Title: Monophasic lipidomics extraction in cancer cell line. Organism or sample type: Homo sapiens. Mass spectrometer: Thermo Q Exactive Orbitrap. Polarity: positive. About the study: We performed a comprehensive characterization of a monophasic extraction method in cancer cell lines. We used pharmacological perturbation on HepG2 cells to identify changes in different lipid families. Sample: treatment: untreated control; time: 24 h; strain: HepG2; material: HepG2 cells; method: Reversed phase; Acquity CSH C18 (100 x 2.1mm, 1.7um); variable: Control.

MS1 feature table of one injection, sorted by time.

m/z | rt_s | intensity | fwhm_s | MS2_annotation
906.847 | 865 | 1.9e7 | 6 |
867.741 | 865 | 1.2e7 | 7 |
893.757 | 865 | 7.0e6 | 8 |
952.832 | 867 | 5.1e7 | 8 | TG 58:6, C61H106O6 [M+NH4]+
926.816 | 868 | 1.4e8 | 7 | TG 56:5, C59H104O6 [M+NH4]+
905.756 | 868 | 9.4e6 | 5 |
996.895 | 868 | 8.3e6 | 7 |
984.894 | 868 | 7.5e6 | 6 |
914.816 | 869 | 4.2e7 | 7 | TG 55:4, C58H104O6 [M+NH4]+
978.847 | 871 | 2.2e7 | 8 | C63H112NO6+
1004.863 | 871 | 7.8e6 | 5 |
907.771 | 872 | 1.4e7 | 5 |
940.831 | 872 | 9.5e6 | 6 | C60H110NO6+
972.894 | 873 | 4.4e7 | 5 |
987.914 | 873 | 9.4e6 | 5 |
882.759 | 873 | 8.6e6 | 13 |
947.882 | 874 | 4.7e7 | 11 |
902.816 | 875 | 1.9e9 | 7 | TG 54:3, C57H104O6 [M+NH4]+
876.802 | 876 | 5.1e9 | 6 | TG 52:2, C55H102O6 [M+NH4]+
850.787 | 876 | 1.8e9 | 6 |
824.771 | 876 | 6.7e7 | 5 |
577.519 | 876 | 5.3e7 | 5 | C37H69O4+
603.535 | 876 | 3.0e7 | 5 | C39H71O4+
551.503 | 877 | 1.1e7 | 4 |
920.862 | 877 | 3.2e7 | 8 |
881.756 | 877 | 1.6e7 | 13 |
946.878 | 878 | 7.4e7 | 11 |
948.886 | 878 | 1.6e7 | 12 |
928.831 | 880 | 1.8e8 | 8 | TG 56:4, C59H106O6 [M+NH4]+
986.910 | 880 | 1.4e7 | 8 |
974.904 | 880 | 1.2e7 | 8 |
998.910 | 880 | 1.0e7 | 7 |
960.894 | 881 | 2.8e7 | 15 |
864.802 | 882 | 1.8e8 | 10 | TG 51:1, C54H102O6 [M+NH4]+
934.878 | 882 | 1.8e7 | 7 |
954.847 | 883 | 3.3e7 | 11 | TG 58:5, C61H108O6 [M+NH4]+
838.787 | 883 | 2.2e7 | 7 | TG 49:0, C52H100O6 [M+NH4]+
869.758 | 884 | 8.4e6 | 8 |
916.832 | 885 | 1.2e8 | 6 | TG 55:3, C58H106O6 [M+NH4]+
895.772 | 885 | 1.5e7 | 7 |
921.788 | 885 | 6.3e6 | 8 |
890.817 | 886 | 3.4e8 | 7 | TG 53:2, C56H104O6 [M+NH4]+
668.634 | 886 | 5.5e7 | 5 | CE 18:1, C45H78O2 [M+NH4]+
866.809 | 886 | 3.5e7 | 10 |
1019.951 | 886 | 2.0e7 | 5 |
386.378 | 886 | 6.8e6 | 5 | C27H48N+
369.352 | 887 | 4.3e8 | 5 |
980.863 | 887 | 1.3e7 | 8 | TG 60:6, C63H110O6 [M+NH4]+
942.847 | 888 | 1.1e7 | 8 | TG 57:4, C60H108O6 [M+NH4]+
1006.879 | 888 | 7.5e6 | 7 | C65H116NO6+
935.803 | 892 | 1.1e7 | 5 |
1000.926 | 893 | 2.9e7 | 5 |
909.787 | 893 | 2.2e7 | 8 |
1014.942 | 893 | 9.2e6 | 5 |
930.847 | 894 | 4.2e8 | 6 |
974.910 | 894 | 8.5e7 | 6 |
988.926 | 894 | 2.6e7 | 6 |
946.878 | 894 | 6.9e6 | 7 |
904.833 | 895 | 1.5e9 | 6 | TG 54:2, C57H106O6 [M+NH4]+
878.818 | 895 | 1.0e9 | 5 | TG 52:1, C55H104O6 [M+NH4]+
605.551 | 895 | 7.7e6 | 4 |
948.894 | 896 | 6.0e7 | 5 |
852.802 | 896 | 5.4e7 | 4 |
962.909 | 896 | 1.7e7 | 6 |
956.863 | 897 | 3.7e7 | 7 | TG 58:4, C61H110O6 [M+NH4]+
883.773 | 897 | 1.1e7 | 7 | C55H104O6 [M+Na]+
982.879 | 899 | 9.7e6 | 5 | TG 60:5, C63H112O6 [M+NH4]+
892.834 | 900 | 4.7e7 | 7 | TG 53:1, C56H106O6 [M+NH4]+
866.819 | 901 | 8.6e6 | 5 |
944.864 | 902 | 1.5e7 | 6 | TG 57:3, C60H110O6 [M+NH4]+
918.849 | 903 | 4.1e7 | 7 | TG 55:2, C58H108O6 [M+NH4]+
369.352 | 909 | 3.9e7 | 4 |
963.834 | 910 | 7.0e6 | 5 |
1028.958 | 910 | 6.8e6 | 4 |
932.865 | 911 | 1.8e8 | 4 | TG 56:2, C59H110O6 [M+NH4]+
958.879 | 911 | 8.3e7 | 4 | TG 58:3, C61H112O6 [M+NH4]+
1002.942 | 911 | 1.5e7 | 5 |
937.819 | 911 | 1.5e7 | 5 |
1016.957 | 911 | 6.3e6 | 5 |
984.894 | 911 | 1.1e7 | 5 | TG 60:4, C63H114O6 [M+NH4]+
906.850 | 913 | 1.3e8 | 4 | TG 54:1, C57H108O6 [M+NH4]+
880.834 | 913 | 1.7e7 | 3 | TG 52:0, C55H106O6 [M+NH4]+
976.926 | 913 | 1.1e7 | 5 |
911.804 | 913 | 9.7e6 | 5 |
986.912 | 926 | 1.8e7 | 3 |
960.897 | 927 | 2.8e7 | 4 | TG 58:2, C61H114O6 [M+NH4]+
934.882 | 928 | 1.0e7 | 4 |
279.160 | 1032 | 2.4e7 | 179 |
